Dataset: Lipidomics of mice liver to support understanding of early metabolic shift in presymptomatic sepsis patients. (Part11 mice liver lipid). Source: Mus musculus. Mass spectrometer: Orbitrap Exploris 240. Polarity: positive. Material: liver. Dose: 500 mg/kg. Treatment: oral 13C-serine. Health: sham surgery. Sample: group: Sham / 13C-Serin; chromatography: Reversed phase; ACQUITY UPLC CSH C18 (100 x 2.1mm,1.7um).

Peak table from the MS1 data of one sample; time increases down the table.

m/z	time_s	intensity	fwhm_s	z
370.295	78	5.7e5	4	1
400.342	79	3.7e5	4	1
644.494	79	1.5e5	4	-
614.484	80	1.8e5	13	1
361.366	80	1.4e5	9	-
326.269	80	1.3e5	4	-
634.291	80	1.3e6	3	1
442.368	80	7.5e5	3	1
580.292	80	5.8e5	4	1
606.295	80	4.4e5	2	-
534.295	80	3.4e5	3	1
580.360	80	3.0e5	4	1
429.089	80	2.8e5	3	-
600.468	80	2.8e5	4	1
302.305	80	2.4e5	3	-
478.328	80	1.8e5	5	1
650.264	80	1.8e5	3	-
602.275	80	1.7e5	4	-
632.254	80	1.4e5	5	-
586.309	80	1.3e5	3	-
650.438	81	1.6e5	3	-
556.442	82	2.5e5	6	-
594.376	82	2.3e5	7	1
426.358	83	5.3e5	5	1
512.416	83	4.4e5	3	-
270.315	83	4.1e5	3	-
415.212	83	3.9e5	3	-
436.282	83	1.7e5	3	-
528.392	84	4.8e5	4	-
552.196	84	4.4e5	3	1
476.275	84	2.7e5	3	-
570.458	84	2.6e5	9	-
551.381	84	2.4e5	3	-
538.245	84	2.3e5	4	-
438.379	84	2.0e5	32	-
760.464	84	1.8e5	6	-
242.121	84	1.6e5	72	-
229.001	84	1.4e5	3	-
344.875	84	1.4e5	31	-
489.108	84	1.4e5	4	-
527.435	84	1.4e5	5	-
226.159	84	1.3e5	8	-
467.125	85	1.2e6	4	1
301.058	85	1.2e6	3	1
429.089	85	1.1e6	3	1
203.086	85	6.4e5	3	-
248.059	85	5.7e5	3	-
227.022	85	4.8e5	4	-
449.115	85	4.6e5	3	-
207.033	85	4.3e5	3	-
462.147	85	3.1e5	3	-
341.109	85	2.7e5	2	-
375.096	85	2.6e5	3	-
227.449	85	2.3e5	3	-
342.336	85	1.9e5	4	-
226.042	85	1.9e5	3	-
250.038	85	1.7e5	3	-
804.489	85	1.4e5	11	-
239.149	85	1.4e5	39	-
672.410	85	1.4e5	9	-
658.510	85	1.3e5	15	-
256.300	85	1.0e6	3	1
548.301	85	9.7e5	4	1
576.332	85	5.4e5	4	1
468.390	85	3.5e5	5	1
620.392	85	2.5e5	6	-
548.371	85	2.0e5	4	-
241.074	85	1.8e5	3	-
412.863	85	1.6e5	38	-
394.353	85	1.4e5	15	-
214.089	85	1.4e5	7	-
636.424	86	1.9e5	4	-
583.324	87	2.5e5	3	-
399.310	87	2.4e5	3	-
462.379	87	2.3e5	3	-
601.335	87	1.5e5	3	-
357.300	87	1.3e5	3	-
424.363	87	2.8e5	3	1
487.353	88	3.7e5	3	-
368.352	89	4.4e5	3	1
387.205	90	2.2e5	3	-
363.310	90	1.7e5	4	1
324.290	90	1.7e5	3	-
523.098	91	2.6e5	3	1
540.124	91	2.2e5	4	1
548.371	91	1.4e5	4	1
412.379	93	3.4e5	3	1
319.284	93	1.5e5	4	-
654.332	94	8.8e5	3	1
682.363	94	5.9e5	3	1
710.395	94	5.0e5	3	1
637.305	94	2.6e5	3	1
482.361	95	1.3e5	4	1
510.356	96	7.3e5	4	1
259.206	98	7.0e5	4	1
532.421	100	1.4e5	4	1
441.321	100	1.3e5	4	1
504.390	100	1.3e5	4	1
219.174	100	2.5e5	11	-
468.309	100	1.3e5	4	-
650.440	103	4.5e5	7	1
462.313	104	1.3e5	3	1
382.368	109	1.1e6	4	1
358.368	109	4.7e5	4	1
300.290	109	3.1e5	3	1
428.374	111	1.9e5	4	1
523.098	112	2.5e5	3	1
546.353	114	5.0e5	5	1
608.323	114	2.5e5	5	1
450.379	114	2.4e5	3	-
662.322	114	2.3e5	3	1
427.303	115	3.7e5	4	1
387.310	115	2.6e5	4	1
584.473	116	1.3e5	5	-
550.387	119	4.7e5	5	1
281.053	119	8.6e5	4	-
227.452	119	4.3e5	3	-
598.189	119	3.1e5	5	-
350.892	119	2.4e5	47	-
232.928	119	2.3e5	81	-
225.043	120	1.4e6	4	-
315.093	120	1.4e6	4	-
297.083	120	1.4e6	5	-
375.095	120	1.3e6	4	-
299.062	120	1.2e6	4	1
298.083	120	5.8e5	3	-
581.187	120	5.7e5	4	-
214.918	120	5.1e5	82	-
248.059	120	4.6e5	3	-
227.022	120	3.8e5	4	-
610.238	120	3.4e5	4	-
268.978	120	3.1e5	5	-
316.093	120	3.0e5	3	-
566.277	120	2.9e5	4	-
389.397	120	2.0e5	125	-
203.086	121	1.3e6	3	-
504.306	121	6.9e5	4	-
360.362	121	4.5e5	25	-
224.063	121	4.4e5	5	-
503.107	121	4.1e5	5	-
225.061	121	4.1e5	5	-
626.215	121	4.1e5	5	-
526.432	121	2.8e5	8	-
388.254	121	1.9e5	7	-
518.369	121	9.0e5	3	-
574.432	122	7.8e5	3	-
546.401	122	4.4e5	3	-
496.421	122	2.3e5	4	-
228.105	122	1.3e5	51	-
270.316	123	1.4e5	3	-
285.221	124	7.3e5	5	-
267.211	124	2.3e5	5	-
716.612	128	3.3e5	6	-
744.644	128	2.1e5	3	-
468.407	128	1.4e5	5	-
567.176	128	3.6e5	5	1
236.168	128	2.4e5	8	-
467.199	128	2.1e5	7	1
551.214	128	1.8e5	5	-
629.147	128	1.4e5	5	-
432.227	128	1.4e5	6	-
685.520	129	1.1e6	3	1
683.543	129	6.4e5	3	1
769.472	129	4.7e5	3	1
706.507	129	4.1e5	5	-
729.536	129	3.8e5	3	1
762.503	129	3.5e5	3	1
369.240	129	3.4e5	5	1
712.590	129	2.8e5	3	-
437.219	129	2.6e5	5	-
545.194	129	2.3e5	5	1
496.340	129	1.9e5	4	-
515.162	129	1.8e5	4	-
704.584	129	1.6e5	4	1
913.418	129	1.6e5	4	1
654.332	129	1.5e5	5	1
484.384	129	1.3e5	48	-
433.210	129	1.3e5	4	-
783.460	129	1.3e5	4	-
658.407	129	1.3e5	4	1
313.274	130	1.1e6	4	1
713.511	130	9.8e5	3	1
735.485	130	9.5e5	3	1
797.475	130	9.2e5	4	1
331.284	130	8.3e5	4	1
499.189	130	6.1e5	5	1
515.396	130	5.3e5	3	-
401.247	130	4.9e5	5	1
371.240	130	4.8e5	5	1
399.259	130	4.4e5	5	1
714.473	130	3.5e5	4	1
875.471	130	3.4e5	4	1
791.453	130	3.1e5	5	1
815.477	130	2.9e5	4	1
819.458	130	2.9e5	5	1
651.537	130	2.5e5	3	1
712.515	130	2.5e5	3	-
700.456	130	2.5e5	4	1
669.548	130	2.3e5	4	1
473.196	130	2.3e5	6	1
